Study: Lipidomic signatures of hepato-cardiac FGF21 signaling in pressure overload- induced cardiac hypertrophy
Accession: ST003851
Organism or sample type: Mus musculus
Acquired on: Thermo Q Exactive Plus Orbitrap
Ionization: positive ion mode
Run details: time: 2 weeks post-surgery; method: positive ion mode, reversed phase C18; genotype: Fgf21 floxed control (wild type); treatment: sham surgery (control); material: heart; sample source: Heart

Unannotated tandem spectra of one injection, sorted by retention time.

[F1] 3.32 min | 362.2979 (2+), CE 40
strong (>30%): 102.092 123.117 283.263 362.297
medium (5-30%): 57.071 58.066 62.061 81.070 84.081 95.086 128.107 302.196 340.320 540.424
weak (<5%): 67.055 71.086 79.055 85.065 91.054 92.058 119.086 120.089 234.177 341.322 441.330

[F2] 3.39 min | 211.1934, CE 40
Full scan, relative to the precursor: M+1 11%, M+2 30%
strong (>30%): 88.113
weak (<5%): 95.086 98.985 139.123 151.112 155.027

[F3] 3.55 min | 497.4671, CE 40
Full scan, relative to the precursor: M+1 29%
strong (>30%): 88.113

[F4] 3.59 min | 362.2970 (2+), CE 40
strong (>30%): 283.262 312.253 362.297
medium (5-30%): 57.071 58.066 67.055 81.070 84.081 85.065 95.086 102.092 123.117 140.143 145.049 202.107 302.195 312.753 334.266 340.320
weak (<5%): 60.082 62.061 68.839 83.086 88.112 91.055 101.023 119.086 120.089 234.178 284.266 292.237 324.217 341.244 341.325 441.333 583.465

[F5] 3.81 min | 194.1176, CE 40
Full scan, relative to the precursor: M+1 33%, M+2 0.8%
strong (>30%): 135.044 194.117
medium (5-30%): 58.066 107.049 176.106
weak (<5%): 133.065 134.096 144.191 148.112 149.059

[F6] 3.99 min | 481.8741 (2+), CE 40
strong (>30%): 481.872
medium (5-30%): 81.070 84.081 102.092 123.117 140.143 145.049 202.107 283.262 340.320 541.348
weak (<5%): 67.055 69.071 71.086 79.055 89.060 95.086 99.044 101.024 128.107 166.158 171.125 212.164 228.123 258.170 283.175 284.185 284.266 341.243 341.323 353.291 353.755 366.334 540.424 542.353 823.600

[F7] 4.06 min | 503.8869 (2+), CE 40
strong (>30%): 102.092 503.885
medium (5-30%): 81.070 84.081 88.112 123.117 128.107 145.049 202.107 283.262 340.320 585.375 823.597
weak (<5%): 95.086 102.128 284.184

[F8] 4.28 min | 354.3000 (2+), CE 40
strong (>30%): 58.066 311.294 354.299
medium (5-30%): 57.071 59.050 81.070 84.081 95.086 102.092 103.076 123.117 140.143 258.170 368.352 397.305
weak (<5%): 55.055 62.061 67.055 69.070 71.086 73.029 79.055 85.102 87.045 88.112 102.127 113.431 212.164 259.174 262.265 312.296 316.059 338.557 369.355 568.455

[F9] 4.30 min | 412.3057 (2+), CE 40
strong (>30%): 123.117 202.107 283.263 412.305
medium (5-30%): 81.071 84.081 88.113 95.086 99.045 102.092 102.128 145.050 284.185 340.321 402.211 540.424
weak (<5%): 62.061 67.055 69.071 83.824 85.311 122.352 131.248 138.312 182.631 287.306 364.379

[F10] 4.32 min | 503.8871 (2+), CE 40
strong (>30%): 503.885
medium (5-30%): 81.070 84.081 102.092 123.117 145.049 184.169 202.107 283.262 284.184 340.320 453.842 585.375
weak (<5%): 79.055 83.086 85.065 88.112 95.086 99.044 110.097 126.055 128.107 166.159 227.139 245.149 284.267 285.180 302.196 324.216 341.324 353.292 385.269 433.824 454.344 485.282 586.373

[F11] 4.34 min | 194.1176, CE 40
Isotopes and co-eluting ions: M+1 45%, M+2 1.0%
strong (>30%): 135.044 194.117
medium (5-30%): 58.066 107.049 176.107
weak (<5%): 69.957 105.070 134.096 134.105 148.112

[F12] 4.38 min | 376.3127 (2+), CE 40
strong (>30%): 102.092 123.117 376.312
medium (5-30%): 57.071 58.066 62.061 67.055 81.070 84.081 95.086 302.195 311.293 368.351
weak (<5%): 68.944 79.055 88.112 103.095 124.120 128.106 234.178 312.297 441.331 568.454

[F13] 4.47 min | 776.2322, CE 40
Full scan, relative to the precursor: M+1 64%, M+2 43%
strong (>30%): 73.047 91.058 184.073 225.043 285.010 299.060 355.070 359.028 371.101 429.088
medium (5-30%): 86.097 97.983 149.045 166.977 167.056 172.048 223.064 227.022 266.999 268.978 281.051 283.031 297.082 331.155 341.014 412.153 612.157

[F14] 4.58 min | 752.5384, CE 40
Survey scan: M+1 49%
strong (>30%): 88.113
medium (5-30%): 184.073
weak (<5%): 86.097 102.091 120.999 124.999 125.026 198.859 559.171 745.369

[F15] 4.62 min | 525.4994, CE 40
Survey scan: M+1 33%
strong (>30%): 88.113
medium (5-30%): 68.638
weak (<5%): 54.657 311.549 426.544

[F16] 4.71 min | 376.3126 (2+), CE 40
strong (>30%): 202.108 311.294 326.268 376.313
medium (5-30%): 57.071 58.066 60.082 67.055 81.070 84.081 85.065 88.112 95.086 102.092 123.117 140.143 145.049 302.197 312.297 324.216 326.769 368.351 611.501
weak (<5%): 62.061 69.071 71.086 85.101 119.085 162.076 203.109 234.176 306.254 311.327 348.282 369.356 441.334

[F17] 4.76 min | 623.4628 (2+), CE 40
strong (>30%): 123.117 623.458
medium (5-30%): 91.055 95.086 102.092 140.143 144.521 145.050 155.527 202.107 212.024 258.170 283.261 284.185 312.715 337.275 340.320 495.343 575.416 873.449
weak (<5%): 120.841 136.095 450.459

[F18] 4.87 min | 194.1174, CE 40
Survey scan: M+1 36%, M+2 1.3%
strong (>30%): 135.044 194.117
medium (5-30%): 58.066 107.049 148.112
weak (<5%): 69.958 105.070 149.060

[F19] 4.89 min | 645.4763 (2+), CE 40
strong (>30%): 102.092 645.476
medium (5-30%): 123.117 145.049 202.107 283.262 340.320 1106.785
weak (<5%): 93.070 95.086 99.044 103.095 110.097 128.107 166.158 284.186 285.181 375.764 868.548

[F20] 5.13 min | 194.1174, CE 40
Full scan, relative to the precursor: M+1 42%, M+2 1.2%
strong (>30%): 135.044 194.117
medium (5-30%): 58.066 107.050
weak (<5%): 133.064 134.096 148.111 149.059 152.070 176.106

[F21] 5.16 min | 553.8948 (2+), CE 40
strong (>30%): 84.081 102.092 145.049 202.107 283.262 553.894
medium (5-30%): 81.070 95.085 99.044 101.024 123.117 228.121 340.321 823.599
weak (<5%): 113.138 157.095 284.185 413.166 545.758 607.409 669.482 878.040 1048.535

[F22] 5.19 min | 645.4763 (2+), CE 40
strong (>30%): 645.476
medium (5-30%): 102.092 123.117 145.049 184.169 202.107 283.262 285.180 340.320
weak (<5%): 95.086 99.045 110.097 114.844 128.107 132.412 133.086 159.822 166.159 184.096 195.929 245.149 284.186 284.681 334.729 366.336 494.880 595.426 868.546

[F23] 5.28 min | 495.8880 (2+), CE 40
strong (>30%): 495.888
medium (5-30%): 81.070 84.081 95.086 102.092 123.117 140.143 145.049 202.107 311.293 368.351 541.346
weak (<5%): 71.086 73.629 79.055 89.060 95.324 99.044 101.023 128.107 136.060 147.269 155.353 166.158 184.073 208.793 212.164 218.088 228.122 228.986 258.170 312.296 341.243 369.356 380.276 851.618

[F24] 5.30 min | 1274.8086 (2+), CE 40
strong (>30%): 184.073 1274.809
medium (5-30%): 502.327 503.331 550.328 551.332 647.503 951.054 1110.685 1134.169 1134.686 1998.300 1999.257
weak (<5%): 181.025 185.077 198.088 259.001 323.921 443.257 491.256 648.504 830.566 831.567 859.521 951.555 1011.492 1012.472 1070.543 1071.560 1110.182 1135.184 1167.723 1168.724 1922.486 2046.272 2047.291

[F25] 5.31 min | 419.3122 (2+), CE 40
strong (>30%): 81.070 102.092 123.117 216.122 283.262 419.312
medium (5-30%): 71.086 84.081 95.086 96.581 99.044 115.039 149.023 159.065 202.107 312.252 340.320 416.229 540.423
weak (<5%): 62.061 67.055 67.824 73.661 85.102 109.916 145.049 176.092 226.983 241.168 244.228 284.707 291.697 325.603 366.335 538.340 604.363

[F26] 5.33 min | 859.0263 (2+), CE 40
strong (>30%): 184.073 502.327 550.328
medium (5-30%): 125.000 163.015 185.076 503.333 521.233 551.332 647.501 887.483 935.495 1167.730 1215.723
weak (<5%): 119.084 131.085 137.235 140.259 276.232 279.116 283.017 315.839 951.027 1455.537

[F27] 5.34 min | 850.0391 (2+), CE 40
strong (>30%): 125.000 184.073 502.329 550.326 621.487 850.046
medium (5-30%): 117.070 153.254 155.344 163.015 185.077 269.162 319.196 337.207 367.197 503.336 551.339 647.507 648.514 709.425 709.931 832.587 868.515 940.765 992.497 1148.770 1149.763 1197.765

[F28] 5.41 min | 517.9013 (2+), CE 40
strong (>30%): 102.092 517.901
medium (5-30%): 81.070 84.081 123.117 128.107 145.049 202.107 311.294 368.351 585.372 851.631
weak (<5%): 85.102 88.113 95.086 369.355

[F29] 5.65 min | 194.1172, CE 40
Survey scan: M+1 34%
strong (>30%): 135.044 194.117
medium (5-30%): 58.066 107.050
weak (<5%): 93.878 100.086 148.112 149.060 152.070 176.107

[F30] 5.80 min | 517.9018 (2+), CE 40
strong (>30%): 517.901
medium (5-30%): 81.070 84.081 102.092 123.117 145.049 184.170 202.107 284.186 311.293 368.352 467.857 585.375
weak (<5%): 79.055 85.065 88.113 89.938 95.086 96.581 99.044 102.128 126.055 128.107 137.173 166.159 184.133 202.018 228.025 245.150 285.181 312.296 367.305 369.356 485.281 506.235 552.478

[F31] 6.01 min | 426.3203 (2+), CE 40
strong (>30%): 202.107 326.268 426.322
medium (5-30%): 81.071 84.081 88.112 95.086 99.044 102.092 102.128 123.117 140.143 145.049 226.944 311.294 326.770 368.353 451.567 839.037
weak (<5%): 62.061 62.275 92.526 180.683

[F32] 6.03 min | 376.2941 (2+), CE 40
strong (>30%): 73.029 81.070 123.117 130.086 283.262 340.321 376.294
medium (5-30%): 57.071 58.066 60.081 67.055 84.081 88.112 95.086 102.092 248.175 284.267 330.190 341.323 540.424
weak (<5%): 57.521 74.097 102.129 119.085 150.790 160.949 245.048 474.634 618.297

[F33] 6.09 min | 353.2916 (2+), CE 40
strong (>30%): 202.107 312.252
medium (5-30%): 57.071 58.066 81.070 84.081 102.092 123.117 140.143 145.050 283.263 312.288 312.754 340.322
weak (<5%): 64.798 95.086 99.044 103.631 184.133 207.001 207.964 219.919 237.356 252.342 338.441 632.660

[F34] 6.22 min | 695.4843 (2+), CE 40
strong (>30%): 202.107 695.484
medium (5-30%): 102.092 123.117 145.049 283.262 340.319 1106.766
weak (<5%): 99.044 120.148 169.529 228.123 284.183 285.184 318.009 494.881 595.437 968.552

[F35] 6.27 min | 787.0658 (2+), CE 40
strong (>30%): 787.062
medium (5-30%): 123.117 124.999 145.049 184.073 184.169 202.107 283.262 285.179 340.320 636.472
weak (<5%): 110.096 122.718 126.197 128.106 142.198 143.873 185.076 186.077 193.004 199.256 226.994 284.184 284.682 301.512 324.219 341.325 385.267 476.319 485.286 636.977 1046.550 1151.732 1288.462 1570.899

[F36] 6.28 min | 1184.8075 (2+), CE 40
strong (>30%): 184.073
medium (5-30%): 277.884 503.983 806.574 807.572 826.926 925.042 925.548 1323.778

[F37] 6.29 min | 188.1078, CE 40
strong (>30%): 60.027 65.948 160.902

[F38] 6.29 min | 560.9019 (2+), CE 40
strong (>30%): 84.081 102.092 123.117 216.123 283.263 340.320 560.902
medium (5-30%): 81.070 99.044 115.039 145.049 159.065 202.107 284.185 341.324 453.840 699.404 823.601
weak (<5%): 79.055 83.371 95.086 121.102 131.086 143.825 146.299 211.309 242.139 284.266 285.180 298.204 439.094 454.342 494.878 700.412 705.173 774.351

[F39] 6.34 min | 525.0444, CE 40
strong (>30%): 81.070 84.081 102.092 123.117 145.049 157.817 202.107 299.095 340.322 456.214 467.811 482.001 525.045

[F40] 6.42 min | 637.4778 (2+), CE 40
strong (>30%): 202.107 637.477
medium (5-30%): 102.092 123.117 140.143 145.049 311.293 341.243 368.351 495.341
weak (<5%): 92.189 92.260 93.070 95.086 115.274 116.380 150.750 166.158 171.124 212.298 228.122 271.812 312.714 324.215 353.750 399.207 472.246 495.843 592.860 651.525
